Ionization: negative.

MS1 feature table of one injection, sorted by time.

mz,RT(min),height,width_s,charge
482.002,4.95,2.6e1,4,-
766.038,4.96,1.9e1,5,-
539.112,4.96,1.1e1,5,-
394.006,4.97,3.0e1,7,-
420.993,4.98,5.4e1,3,-
728.054,4.98,4.8e1,4,-
1125.041,4.98,4.7e1,3,-
349.003,4.98,3.1e1,3,-
463.949,4.98,2.4e1,4,-
617.060,4.98,2.3e1,6,-
943.344,4.98,1.8e1,3,-
438.005,4.98,1.6e1,5,-
764.063,4.99,2.1e1,3,-
409.033,4.99,1.9e1,4,-
769.046,4.99,1.3e1,4,-
1093.092,4.99,6.1e0,4,-
526.006,5.00,5.5e1,5,1
187.941,5.00,4.8e1,4,1
143.954,5.00,4.3e1,4,-
392.994,5.00,3.7e1,3,-
802.992,5.00,2.8e1,5,-
959.319,5.00,2.0e1,5,-
779.063,5.00,1.9e1,5,-
341.093,5.00,1.7e1,5,-
1124.076,5.00,1.3e1,6,-
554.909,5.01,2.0e1,3,-
539.231,5.01,9.1e0,3,-
433.128,5.01,1.2e1,4,-
763.316,5.03,1.1e1,4,-
829.272,5.03,5.8e0,3,-
729.230,5.04,2.7e1,5,-
807.274,5.04,1.6e1,6,-
103.923,5.04,1.3e1,4,-
146.943,5.04,1.2e1,3,-
403.125,5.05,1.0e1,3,-
112.985,5.05,6.1e0,5,-
183.017,5.06,1.6e1,7,-
672.265,5.06,1.3e1,4,-
577.145,5.07,1.3e1,6,-
616.226,5.07,1.1e1,5,-
118.997,5.07,9.1e0,5,-
913.346,5.07,7.1e0,4,-
732.049,5.08,2.6e1,3,-
102.950,5.08,2.4e1,5,-
115.921,5.08,1.5e1,7,-
190.929,5.08,8.0e0,8,-
134.016,5.08,5.3e0,3,-
505.140,5.09,1.3e1,4,-
347.168,5.09,1.0e1,4,-
389.127,5.10,5.0e1,5,-
579.195,5.10,2.2e1,2,-
189.021,5.10,1.2e1,6,-
119.052,5.11,4.7e1,4,-
763.266,5.11,1.4e1,4,-
795.284,5.12,1.9e1,5,-
114.936,5.12,5.1e0,4,-
617.256,5.12,2.2e1,4,-
402.121,5.12,8.9e0,4,-
709.103,5.12,8.1e0,4,-
532.088,5.13,3.7e1,4,-
657.118,5.13,3.5e1,3,-
611.100,5.13,3.1e1,4,-
610.090,5.13,2.9e1,4,-
153.093,5.13,1.4e1,3,-
409.192,5.14,5.5e1,3,-
471.207,5.14,1.5e1,3,-
439.014,5.14,1.1e1,3,-
979.309,5.14,9.1e0,4,-
117.930,5.15,1.1e1,7,-
257.127,5.16,2.4e1,4,-
301.114,5.16,1.1e1,3,-
749.296,5.16,6.1e0,4,-
102.950,5.18,2.2e1,11,-
207.035,5.18,2.0e1,3,-
103.923,5.18,1.3e1,7,-
145.932,5.18,1.2e1,3,-
678.139,5.18,6.0e1,3,-
813.256,5.18,9.1e0,6,-
434.058,5.19,3.9e1,3,-
101.027,5.19,1.0e1,4,-
235.101,5.20,4.2e1,3,-
371.120,5.20,4.1e1,4,-
515.150,5.20,3.6e1,3,-
100.936,5.20,8.8e0,7,-
101.937,5.20,8.1e0,5,-
632.082,5.21,3.2e1,3,-
674.232,5.21,8.1e0,4,-
588.234,5.21,6.1e0,4,-
341.103,5.22,2.0e1,5,-
115.923,5.22,1.8e1,15,-
353.110,5.23,4.8e1,5,-
649.247,5.23,1.6e1,4,-
690.219,5.23,7.1e0,6,-
1013.324,5.23,6.1e0,5,-
679.139,5.23,2.3e1,5,-
162.983,5.23,1.5e1,9,-
134.986,5.23,1.3e1,5,-
103.919,5.23,1.3e1,4,-
190.934,5.23,7.1e0,7,-
791.253,5.24,2.9e1,4,-
979.363,5.24,1.9e1,5,-
537.328,5.26,2.5e1,6,-
561.121,5.26,1.1e1,5,-
173.875,5.26,9.1e0,5,-
1013.324,5.26,6.1e0,5,-
828.156,5.27,1.9e1,4,-
807.299,5.28,2.2e1,3,-
779.280,5.28,1.8e1,4,-
731.214,5.28,1.7e1,4,-
118.994,5.28,6.8e0,4,-
532.079,5.29,3.7e1,9,-
414.091,5.29,1.6e1,4,-
753.217,5.30,2.7e1,5,-
730.035,5.30,2.5e1,5,-
876.224,5.30,8.9e0,5,-
623.160,5.31,4.1e1,5,1
577.004,5.31,3.6e1,4,1
223.064,5.32,4.9e1,5,1
535.146,5.32,2.1e1,5,-
731.042,5.32,2.0e1,7,-
134.991,5.32,1.1e1,10,-
922.282,5.32,9.1e0,4,-
145.937,5.32,8.8e0,4,-
799.320,5.33,9.1e0,5,-
505.263,5.33,5.1e0,5,-
679.110,5.34,1.9e1,3,-
798.292,5.34,3.2e1,4,-
146.940,5.35,1.4e1,9,-
874.220,5.35,7.1e0,4,-
759.253,5.36,4.6e1,8,-
535.319,5.36,3.3e1,5,-
760.247,5.36,2.3e1,5,-
558.215,5.36,2.2e1,5,-
469.183,5.36,2.2e1,4,-
162.986,5.36,1.5e1,5,-
137.010,5.38,4.1e1,18,-
919.296,5.38,1.0e1,5,-
179.107,5.39,3.5e1,4,-
112.986,5.39,1.3e1,4,-
849.213,5.39,9.1e0,3,-
795.314,5.40,3.5e1,4,-
799.211,5.40,6.0e1,4,-
439.071,5.40,1.5e1,7,-
561.123,5.40,1.0e1,5,-
757.231,5.41,4.5e1,4,-
730.043,5.41,2.5e1,2,-
699.266,5.41,1.6e1,5,-
428.106,5.41,1.3e1,5,-
623.341,5.41,1.1e1,4,-
135.118,5.41,7.5e0,6,-
179.112,5.42,3.2e1,6,-
699.246,5.42,1.5e1,5,-
732.069,5.43,1.5e1,8,-
689.191,5.43,5.1e0,5,-
737.104,5.44,4.9e1,4,-
1237.289,5.44,1.9e1,2,-
521.318,5.44,1.4e1,3,-
218.870,5.44,1.0e1,4,-
779.066,5.44,6.1e0,5,-
693.103,5.45,4.3e1,3,-
573.165,5.45,2.4e1,3,-
695.100,5.45,1.2e1,6,-
164.053,5.45,1.0e1,4,-
701.105,5.45,8.1e0,4,-
739.307,5.45,7.1e0,4,-
628.112,5.45,5.1e0,4,-
223.061,5.45,4.3e1,4,-
599.242,5.45,2.4e1,6,-
682.365,5.45,1.7e1,5,-
808.021,5.45,1.7e1,5,-
662.086,5.45,1.5e1,5,-
613.157,5.46,2.3e1,5,-
206.973,5.46,1.6e1,5,-
117.929,5.46,1.1e1,9,-
536.302,5.48,1.3e1,3,-
790.234,5.48,9.1e0,5,-
869.314,5.49,1.8e1,7,-
853.343,5.49,8.6e0,5,-
161.050,5.49,6.1e0,5,-
134.988,5.50,1.2e1,10,-
178.979,5.51,1.1e1,10,-
187.099,5.52,2.8e1,3,-
145.931,5.52,1.0e1,5,-
125.098,5.53,9.3e0,3,-
137.010,5.54,4.8e1,85,-
793.320,5.54,1.2e1,4,-
535.310,5.55,3.9e1,10,-
206.979,5.56,1.8e1,4,-
183.013,5.56,1.7e1,4,-
100.932,5.56,9.3e0,6,-
173.875,5.56,9.1e0,6,-
691.277,5.56,6.1e0,8,-
217.863,5.56,6.1e0,6,-
190.924,5.57,1.1e1,2,-
677.135,5.59,4.8e1,5,-
115.922,5.59,2.1e1,13,-
162.991,5.59,1.4e1,4,-
757.234,5.60,4.5e1,4,-
761.236,5.60,1.0e1,4,-
754.220,5.61,1.0e1,4,-
519.315,5.62,1.3e1,6,-
1085.413,5.62,5.1e0,4,-
183.019,5.63,1.5e1,3,-
218.870,5.63,1.3e1,7,-
190.929,5.63,9.1e0,9,-
867.251,5.63,6.4e0,4,-
649.256,5.63,5.1e0,6,-
775.258,5.64,3.7e1,6,-
523.349,5.64,3.4e1,5,-
178.984,5.64,1.3e1,6,-
619.325,5.64,8.1e0,5,-
775.235,5.65,3.9e1,4,-
805.301,5.65,1.2e1,4,-
520.293,5.65,8.1e0,5,-
206.978,5.66,2.2e1,13,-
117.933,5.66,1.4e1,13,-
145.935,5.66,1.1e1,5,-
217.862,5.67,9.4e0,5,-
486.087,5.67,3.3e1,6,-
103.924,5.67,1.7e1,16,-
441.093,5.67,1.7e1,3,-
577.149,5.68,1.0e1,6,-
708.126,5.68,1.0e1,6,-
118.997,5.69,7.1e0,7,-
181.125,5.70,3.0e1,4,-
517.304,5.71,8.1e0,6,-
855.357,5.71,6.1e0,3,-
543.173,5.72,5.0e1,7,-
162.990,5.72,1.4e1,4,-
492.100,5.72,5.4e1,4,-
102.952,5.72,2.9e1,26,-
115.926,5.72,2.5e1,5,-
112.985,5.72,2.4e1,6,-
677.134,5.73,4.9e1,6,-
183.020,5.73,1.2e1,3,-
619.312,5.74,1.9e1,4,-
183.015,5.74,1.4e1,11,-
621.335,5.74,1.4e1,8,-
179.108,5.74,1.3e1,4,-
537.308,5.74,1.0e1,5,-
664.273,5.75,2.6e1,4,-
647.279,5.75,2.4e1,5,-
853.021,5.75,2.2e1,4,-
493.110,5.75,1.8e1,3,-
117.929,5.75,1.6e1,11,-
808.022,5.76,1.6e1,4,-
633.249,5.76,7.1e0,3,-
739.102,5.76,5.3e0,3,-
554.117,5.77,1.6e1,6,-
561.347,5.77,6.1e0,4,-
717.107,5.78,2.7e1,4,-
907.230,5.78,2.2e1,4,-
791.299,5.78,2.0e1,4,-
792.313,5.78,1.2e1,3,-
762.291,5.78,1.1e1,5,-
115.919,5.78,1.8e1,3,-
503.166,5.78,1.5e1,4,-
854.046,5.78,1.0e1,5,-
229.021,5.78,6.1e0,5,-
162.987,5.79,1.7e1,2,-
133.013,5.79,9.1e0,6,-
746.307,5.80,3.0e1,6,-
779.300,5.80,2.9e1,6,-
118.994,5.83,9.9e0,5,-
678.123,5.86,1.4e1,6,-
523.350,5.87,3.1e1,3,-
757.239,5.87,1.1e1,5,-
546.104,5.89,2.0e1,5,-
103.921,5.89,1.3e1,11,-
174.877,5.89,1.1e1,4,-
235.936,5.90,5.1e0,5,-
162.983,5.91,1.3e1,7,-
102.951,5.92,3.4e1,7,-
162.988,5.92,1.4e1,5,-
571.093,5.92,6.1e0,5,-
851.322,5.93,3.2e1,4,-
117.934,5.93,1.7e1,6,-
133.017,5.93,1.4e1,8,-
145.933,5.93,1.3e1,10,-
100.935,5.94,1.7e1,15,-
183.014,5.94,1.4e1,5,-
521.336,5.94,5.1e1,13,-
491.116,5.94,3.2e1,5,-
178.981,5.94,1.2e1,4,-
206.976,5.96,2.1e1,6,-
571.258,5.98,4.8e1,4,-
466.200,5.98,3.0e1,6,-
523.343,5.98,2.5e1,5,-
665.234,5.98,1.7e1,6,-
679.137,5.98,9.1e0,4,-
430.125,5.99,3.0e1,4,-
103.925,5.99,1.4e1,5,-
114.937,5.99,9.1e0,3,-
574.281,6.00,3.8e1,5,-
980.298,6.00,1.3e1,6,-
118.928,6.00,6.1e0,4,-
578.034,6.00,5.5e1,4,-
573.039,6.00,4.7e1,6,-
496.104,6.00,4.6e1,6,-
1111.375,6.00,4.5e1,4,-
344.909,6.00,1.8e1,3,-
1014.280,6.00,1.7e1,5,-
290.987,6.00,1.7e1,4,-
518.085,6.01,4.9e1,4,-
1022.126,6.01,4.1e1,5,-
691.967,6.01,3.8e1,3,-
478.792,6.01,3.8e1,4,-
548.052,6.01,3.6e1,5,-
544.095,6.01,3.5e1,5,-
1000.278,6.01,3.2e1,3,-
152.897,6.01,3.0e1,6,-
993.183,6.01,2.4e1,5,-
1126.387,6.01,1.1e1,5,-
646.971,6.01,1.0e1,5,-
428.109,6.02,3.9e1,4,-
873.269,6.02,3.3e1,4,-
560.071,6.02,2.3e1,4,-
701.973,6.02,1.5e1,5,-
534.045,6.03,3.7e1,4,-
1059.082,6.03,1.9e1,5,-
641.024,6.03,1.7e1,3,-
600.994,6.03,1.3e1,5,-
311.930,6.03,1.3e1,3,-
1123.374,6.03,8.1e0,5,-
341.104,6.04,4.4e1,5,-
1017.154,6.04,2.1e1,4,-
661.256,6.04,1.5e1,4,-
662.997,6.04,1.4e1,4,-
371.117,6.05,4.4e1,4,-
487.130,6.05,4.1e1,4,-
587.044,6.05,2.3e1,5,-
530.037,6.05,2.1e1,4,-
809.349,6.05,1.8e1,6,-
479.449,6.05,4.4e1,6,-
625.005,6.05,2.9e1,4,-
805.315,6.05,2.1e1,4,-
430.125,6.06,4.5e1,2,-
115.923,6.06,2.6e1,6,-
592.171,6.08,3.1e1,9,-
223.060,6.10,1.4e1,5,-
691.096,6.10,1.1e1,9,-
100.936,6.11,2.1e1,5,-
691.119,6.11,1.1e1,5,-
112.987,6.11,5.3e0,4,-
102.948,6.13,2.4e1,8,-
430.178,6.13,1.3e1,4,-
128.934,6.13,5.1e0,4,-
102.951,6.14,2.3e1,9,-
145.933,6.14,1.1e1,5,-
543.126,6.14,5.1e0,4,-
519.319,6.15,5.0e1,8,-
522.337,6.15,1.0e1,5,-
429.180,6.16,4.3e1,7,-
225.115,6.16,3.5e1,6,-
563.348,6.16,2.0e1,5,-
181.127,6.16,1.3e1,4,-
171.106,6.16,6.1e0,4,-
561.334,6.16,3.6e1,4,-
791.276,6.16,3.0e1,4,-
262.859,6.16,8.1e0,6,-
100.931,6.17,1.9e1,4,-
520.322,6.17,1.4e1,3,-
174.880,6.17,1.2e1,6,-
521.334,6.19,3.2e1,3,-
690.076,6.19,1.1e1,5,-
616.271,6.19,5.1e0,4,-
389.121,6.20,4.4e1,4,-
225.120,6.20,2.0e1,3,-
690.093,6.20,1.7e1,9,-
133.013,6.20,7.7e0,6,-
888.182,6.21,4.0e1,6,1
389.128,6.21,3.7e1,7,-
491.153,6.21,3.5e1,8,-
102.953,6.21,2.5e1,2,-
853.303,6.21,2.2e1,3,-
843.172,6.21,1.3e1,5,-
823.318,6.22,1.9e1,2,-
117.929,6.22,1.8e1,7,-
736.100,6.22,1.5e1,6,-
693.118,6.22,9.1e0,4,-
172.868,6.22,6.1e0,7,-
619.327,6.22,2.1e1,3,-
633.250,6.22,8.9e0,5,-
792.237,6.22,7.4e0,4,-
161.041,6.23,7.1e0,5,-
523.343,6.24,1.1e1,8,-
835.296,6.24,8.7e0,3,-
190.928,6.24,8.1e0,4,-
607.361,6.25,1.7e1,6,-
118.930,6.25,5.1e0,5,-
190.928,6.26,8.1e0,4,-
144.927,6.27,9.1e0,6,-
162.986,6.27,1.3e1,3,-
837.307,6.27,1.1e1,3,-
178.980,6.28,1.8e1,5,-
690.110,6.28,9.9e0,3,-
427.090,6.28,4.1e0,5,-
100.935,6.29,2.0e1,4,-
705.301,6.31,7.1e0,5,-
494.093,6.32,9.1e0,4,-
